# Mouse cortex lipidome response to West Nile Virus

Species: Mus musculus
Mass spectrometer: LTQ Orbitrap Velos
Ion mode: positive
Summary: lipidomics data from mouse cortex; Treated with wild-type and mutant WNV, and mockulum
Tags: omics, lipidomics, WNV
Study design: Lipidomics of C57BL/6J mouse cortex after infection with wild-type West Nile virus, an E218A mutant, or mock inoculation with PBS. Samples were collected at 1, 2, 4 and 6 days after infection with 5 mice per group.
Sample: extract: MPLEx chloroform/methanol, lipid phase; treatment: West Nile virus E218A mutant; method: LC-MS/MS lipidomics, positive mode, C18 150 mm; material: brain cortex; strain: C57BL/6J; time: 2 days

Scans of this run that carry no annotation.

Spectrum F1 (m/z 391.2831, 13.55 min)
# mass/charge;Abund
113.1349;0.214
135.0457;0.244
149.0586;0.526
209.1638;0.133
233.0052;0.331
349.2024;1.000
373.3139;0.283

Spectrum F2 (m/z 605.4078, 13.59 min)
# mass/charge;Abund
247.2790;0.040
265.2785;0.087
267.3122;0.146
321.2178;0.098
545.3248;0.047
546.4775;0.135
547.3856;1.000
549.1486;0.055
560.3454;0.042
587.4379;0.126

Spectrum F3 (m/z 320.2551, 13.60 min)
# mass/charge;Abund
263.0463;0.227
264.0496;0.726
320.2545;1.000

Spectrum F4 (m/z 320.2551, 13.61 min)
# mass/charge;Abund
263.0562;0.233
264.0573;1.000
265.0800;0.056

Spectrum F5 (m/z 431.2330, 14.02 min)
# mass/charge;Abund
318.9550;0.127
320.9024;0.214
375.1687;1.000

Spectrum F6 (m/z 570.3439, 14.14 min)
# mass/charge;Abund
104.1068;0.052
184.0728;1.000
185.0765;0.338
186.0772;0.211

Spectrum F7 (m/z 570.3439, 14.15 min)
# mass/charge;Abund
184.0148;0.704
185.0244;0.277
186.0318;0.133
385.2051;0.102
551.3777;0.522
552.3541;1.000

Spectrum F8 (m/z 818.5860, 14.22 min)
# mass/charge;Abund
422.4463;0.048
489.5769;0.060
633.5530;1.000
706.4900;0.063
715.4835;0.117
720.6415;0.059
733.2788;0.091
734.4113;0.045
758.3563;0.082
762.3794;0.045
773.6364;0.141
775.4764;0.072
782.8015;0.047
800.4902;0.098

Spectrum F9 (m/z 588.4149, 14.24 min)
# mass/charge;Abund
278.3382;0.062
282.0616;0.051
291.1991;0.070
357.3441;0.043
467.2283;0.063
474.4194;0.058
484.4394;0.072
487.4542;0.129
488.2695;0.061
498.5459;0.047
501.2605;0.076
507.4123;0.058
525.0974;0.114
527.1354;0.079
528.4674;0.067
529.3539;0.071
531.2480;0.084
532.3843;0.054
543.2530;0.191
545.2720;0.075
552.2224;0.048
553.2085;0.440
554.8799;0.041
556.4871;0.054
557.2290;0.053
560.4083;0.059
570.3646;1.000
571.3157;0.730
585.0316;0.071

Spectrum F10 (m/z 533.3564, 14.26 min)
# mass/charge;Abund
375.1716;0.523
376.1744;1.000
431.2335;0.246
432.2371;0.951
488.2998;0.398
533.3572;0.080

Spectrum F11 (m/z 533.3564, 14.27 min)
# mass/charge;Abund
431.2246;0.068
432.2558;0.180
487.3451;0.148
488.3092;1.000

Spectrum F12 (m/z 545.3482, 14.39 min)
# mass/charge;Abund
183.9701;1.000
185.0713;0.077
526.4183;0.692
527.3459;0.476

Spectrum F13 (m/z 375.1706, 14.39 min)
# mass/charge;Abund
263.0464;0.484
319.1089;1.000
375.1714;0.546

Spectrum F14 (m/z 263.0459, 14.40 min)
# mass/charge;Abund
109.0126;0.054
121.0031;0.074
137.0002;0.070
149.1113;0.058
169.1811;0.070
175.1977;0.145
179.0623;0.071
189.2109;0.162
204.9728;0.079
218.1278;0.043
219.1744;0.076
235.2766;0.059
244.2074;0.068
245.2176;1.000

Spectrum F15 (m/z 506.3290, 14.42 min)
# mass/charge;Abund
376.1746;0.472
377.1765;0.472
431.2201;0.065
432.2370;0.322
433.2401;1.000
489.3023;0.682

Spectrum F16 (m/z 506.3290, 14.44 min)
# mass/charge;Abund
147.1501;0.175
203.9453;0.168
223.0733;0.270
282.0594;0.314
356.1550;0.678
369.2249;0.167
371.0580;0.292
383.4021;0.492
418.2046;0.173
419.3583;0.080
449.5053;0.332
464.8379;0.305
489.3723;1.000
506.3328;0.885

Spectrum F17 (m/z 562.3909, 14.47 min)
# mass/charge;Abund
222.0250;0.212
264.1185;0.125
276.8687;0.114
346.1979;0.237
361.9602;0.086
403.2898;0.094
435.3837;0.125
453.0537;0.121
459.9926;0.045
461.2791;0.197
474.9936;0.150
477.1571;0.280
486.3340;0.078
487.7582;0.145
502.2649;0.146
504.3529;0.178
544.4149;1.000
545.2323;0.999

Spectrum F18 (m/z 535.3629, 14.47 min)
# mass/charge;Abund
376.1737;0.322
377.1769;0.951
378.1798;0.802
432.2376;0.138
433.2399;0.615
434.2424;1.000
489.2997;0.104
490.3052;0.481
535.3693;0.095

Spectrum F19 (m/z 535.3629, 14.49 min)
# mass/charge;Abund
433.2043;0.105
434.3419;0.187
489.2770;0.240
490.3167;1.000

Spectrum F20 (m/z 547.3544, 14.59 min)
# mass/charge;Abund
104.1065;0.052
184.0729;1.000
185.0766;0.473
186.0772;0.543
187.0805;0.125

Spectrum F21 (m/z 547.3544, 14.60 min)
# mass/charge;Abund
183.9813;0.457
185.0558;0.277
186.0399;0.242
186.9637;0.067
502.2618;0.051
505.2191;0.215
527.4520;0.108
529.3161;1.000
530.2667;0.282
547.3475;0.258

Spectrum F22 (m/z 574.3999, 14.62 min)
# mass/charge;Abund
389.3267;1.000
390.0023;0.041
403.2421;0.086
487.3414;0.074
529.4138;0.597
556.3870;0.239
574.3940;0.047

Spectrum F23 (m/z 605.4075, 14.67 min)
# mass/charge;Abund
221.1399;0.066
265.2490;0.395
267.2088;0.116
393.3295;0.040
475.3839;0.051
531.5809;0.057
532.2022;0.040
544.1766;0.073
545.3959;0.091
546.3943;0.186
547.4509;1.000
587.4118;0.212
588.4302;0.056

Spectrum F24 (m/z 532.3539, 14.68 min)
# mass/charge;Abund
375.1710;1.000
431.2335;0.813
487.2961;0.287
532.3541;0.054

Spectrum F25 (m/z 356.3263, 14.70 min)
# mass/charge;Abund
149.0719;0.087
267.0389;0.464
268.0649;0.463
269.0097;0.097
281.2002;0.055
282.2022;0.114
283.3558;0.112
300.3384;0.112
320.2660;1.000
325.3292;0.090
340.0202;0.078

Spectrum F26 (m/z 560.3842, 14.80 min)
# mass/charge;Abund
184.0447;0.459
195.1393;0.084
251.2121;0.054
307.2237;0.061
309.8652;0.067
360.3009;0.101
361.1724;0.082
363.1579;0.096
380.4339;0.085
403.3087;0.129
406.2283;0.208
429.4571;0.077
435.4536;0.126
462.3429;0.127
472.3018;0.047
486.8827;0.188
496.5367;0.133
497.3723;0.140
499.4068;0.153
501.2955;0.149
502.4064;0.078
515.5020;0.085
525.4033;0.125
531.4489;0.131
541.4948;0.200
542.4523;1.000
543.3677;0.192

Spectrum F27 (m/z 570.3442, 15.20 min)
# mass/charge;Abund
184.0112;0.190
185.0213;0.052
385.2668;0.088
496.2633;0.056
509.2525;1.000
551.3847;0.885
552.3530;0.460

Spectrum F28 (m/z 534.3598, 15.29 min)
# mass/charge;Abund
375.1690;0.219
376.1744;0.759
377.1772;0.905
431.2322;0.051
432.2371;0.399
433.2400;1.000
488.2971;0.052
489.3025;0.412
534.3597;0.061

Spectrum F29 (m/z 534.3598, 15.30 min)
# mass/charge;Abund
432.2755;0.081
433.2548;0.166
488.3622;0.166
489.3310;1.000

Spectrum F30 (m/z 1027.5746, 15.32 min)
# mass/charge;Abund
361.3103;0.122
385.3408;0.268
501.5277;0.042
502.3195;0.360
508.3605;0.068
525.3699;0.052
526.3328;1.000
965.6010;0.053
966.5026;0.175

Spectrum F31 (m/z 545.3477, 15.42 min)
# mass/charge;Abund
104.1068;0.463
105.1096;0.110
124.9371;0.103
167.9794;0.275
184.0728;1.000
185.0766;0.364
185.9900;0.100
186.0772;0.220
375.1550;0.043
431.2235;0.101
485.2033;0.182
503.2099;0.116

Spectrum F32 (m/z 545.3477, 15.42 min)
# mass/charge;Abund
167.9129;0.047
184.1347;0.156
485.3062;0.644
486.3388;0.111
487.3423;0.166
501.4038;0.079
528.4401;1.000
529.4667;0.348

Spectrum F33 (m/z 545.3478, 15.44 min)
# mass/charge;Abund
104.1068;0.498
105.1101;0.071
184.0728;1.000
185.0767;0.145
527.3343;0.054
545.3427;0.098

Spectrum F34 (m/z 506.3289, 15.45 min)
# mass/charge;Abund
375.1710;0.160
376.1746;0.496
377.1774;0.811
408.2572;0.043
431.2214;0.107
432.2358;0.260
433.2400;1.000
489.3021;0.593

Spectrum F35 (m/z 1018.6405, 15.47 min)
# mass/charge;Abund
325.2323;0.095
422.4191;0.140
531.3188;0.710
532.4077;1.000
533.5012;0.134
623.1057;0.132
802.5244;0.075
816.5271;0.122
857.5959;0.109
932.4380;0.121
958.4590;0.044
986.6505;0.264
1001.7112;0.123

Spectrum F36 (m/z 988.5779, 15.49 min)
# mass/charge;Abund
223.9645;0.711
363.2583;0.221
446.3483;0.211
501.0809;0.468
502.3260;1.000
503.3619;0.587
558.4675;0.263
567.3620;0.524
592.3824;0.143
632.5806;0.429
659.7114;0.143
703.2380;0.476
710.5382;0.397
780.2242;0.441
802.8152;0.722
803.6447;0.288
852.7026;0.539
856.7196;0.308
901.3652;0.706
927.5605;0.881
944.3368;0.541
969.6594;0.600
971.6870;0.445

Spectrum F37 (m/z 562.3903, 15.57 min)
# mass/charge;Abund
184.0750;0.062
219.8957;0.054
257.1708;0.044
276.0753;0.090
320.3626;0.050
341.1420;0.041
362.1847;0.115
368.3572;0.107
409.3582;0.040
431.3323;0.060
444.2908;0.058
445.4270;0.063
451.1711;0.355
452.2932;1.000
459.2473;0.048
475.2151;0.071
487.4557;0.229
488.3388;0.334
499.4384;0.062
501.2140;0.509
502.2279;0.102
503.1658;0.051
506.4373;0.161
507.2487;0.044
517.3181;0.152
524.3939;0.052
527.3161;0.081
530.3039;0.100
532.4446;0.057
544.1495;0.430
545.0069;0.193

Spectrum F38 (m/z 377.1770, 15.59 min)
# mass/charge;Abund
263.0461;0.091
264.0496;0.319
265.0518;0.436
320.1121;0.340
321.1149;1.000
377.1774;0.544

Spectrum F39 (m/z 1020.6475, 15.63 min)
# mass/charge;Abund
280.2602;0.127
347.2676;0.345
405.2654;0.316
410.0966;0.368
462.8150;0.190
484.1915;0.349
485.3593;0.457
531.8705;0.145
546.4506;0.206
619.1661;0.148
639.6390;0.336
649.2067;0.091
671.2838;0.150
681.6259;0.150
710.7101;0.263
734.9312;0.219
845.3483;0.288
853.2656;0.237
876.4102;0.459
880.5619;0.275
886.0564;0.215
928.7546;0.177
933.3192;0.294
942.8447;0.158
944.7699;0.207
949.6970;0.264
958.6439;0.329
959.5563;0.284
960.7551;0.284
961.5254;0.355
973.8594;0.207
976.7168;0.102
977.6550;0.317
1001.6879;0.301
1002.6044;1.000
1003.9037;0.119

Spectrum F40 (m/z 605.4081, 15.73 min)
# mass/charge;Abund
151.1861;0.076
173.1810;0.056
191.2087;0.041
221.0375;0.049
265.2922;0.428
267.2789;0.224
294.3002;0.067
321.2440;0.121
326.3817;0.052
342.2494;0.050
363.1455;0.048
383.8847;0.059
426.2915;0.048
430.1057;0.042
447.3545;0.046
474.3705;0.069
531.4270;0.065
543.1577;0.067
544.2161;0.112
545.1330;0.061
546.4700;0.073
547.3178;1.000
549.3430;0.132
560.4158;0.098
561.2924;0.055
569.6003;0.061
570.5981;0.056
573.3611;0.055
587.4929;0.569
588.6428;0.130
